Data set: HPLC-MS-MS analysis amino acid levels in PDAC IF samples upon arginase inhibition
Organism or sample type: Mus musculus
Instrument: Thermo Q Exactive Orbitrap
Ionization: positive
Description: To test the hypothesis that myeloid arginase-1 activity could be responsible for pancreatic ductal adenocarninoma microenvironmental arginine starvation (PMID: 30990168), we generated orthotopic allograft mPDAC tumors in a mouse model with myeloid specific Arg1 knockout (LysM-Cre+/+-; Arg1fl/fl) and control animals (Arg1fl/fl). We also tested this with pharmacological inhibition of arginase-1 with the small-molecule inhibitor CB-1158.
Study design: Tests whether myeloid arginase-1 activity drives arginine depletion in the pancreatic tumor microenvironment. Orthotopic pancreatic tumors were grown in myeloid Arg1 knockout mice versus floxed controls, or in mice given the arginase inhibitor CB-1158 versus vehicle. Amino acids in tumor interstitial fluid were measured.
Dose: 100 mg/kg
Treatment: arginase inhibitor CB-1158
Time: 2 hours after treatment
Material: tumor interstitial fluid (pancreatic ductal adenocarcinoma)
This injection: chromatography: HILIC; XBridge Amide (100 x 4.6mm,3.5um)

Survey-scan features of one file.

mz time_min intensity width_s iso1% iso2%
327.2008 4.71 3.8e4 35 - -
227.2225 4.71 3.5e4 35 - -
357.2853 4.71 3.5e4 32 - -
335.2211 4.71 3.4e4 20 - -
113.0708 4.71 3.3e4 59 - -
184.0601 4.71 3.3e4 9 - -
261.1306 4.73 6.3e5 33 12 -
453.3426 4.73 6.0e5 33 - -
398.3116 4.73 5.0e5 32 18 -
158.1650 4.73 1.5e5 64 - -
194.1662 4.73 9.8e4 29 - -
138.0912 4.73 9.6e4 33 - -
193.1568 4.73 9.6e4 30 - -
297.2015 4.73 7.9e4 38 - -
250.2010 4.73 6.4e4 30 - -
192.2571 4.73 6.0e4 29 - -
459.3507 4.73 3.6e4 25 - -
285.2114 4.73 3.3e4 26 - -
447.3459 4.73 3.3e4 44 - -
192.1277 4.78 5.8e4 30 - -
89.0708 4.83 6.6e5 26 - -
173.0782 4.83 1.7e5 33 - -
208.1539 4.83 6.1e4 35 - -
141.0656 4.83 3.4e4 55 - -
139.1228 4.92 3.4e4 61 - -
82.0417 4.95 4.0e4 43 - -
273.2282 5.00 8.9e4 15 - -
309.8692 5.00 5.6e4 19 - -
100.0392 5.00 4.8e4 33 - -
215.1753 5.00 4.7e4 16 - -
438.3780 5.00 4.5e4 35 - -
474.3261 5.00 4.2e4 25 - -
325.8430 5.02 9.2e4 19 - -
208.9182 5.02 8.0e4 43 - -
302.2432 5.02 7.6e4 45 - -
83.0636 5.02 5.0e4 23 - -
426.7946 5.02 4.4e4 12 - -
226.8901 5.02 3.4e4 20 - -
328.2322 5.05 7.9e4 15 - -
96.0443 5.05 6.8e4 64 - -
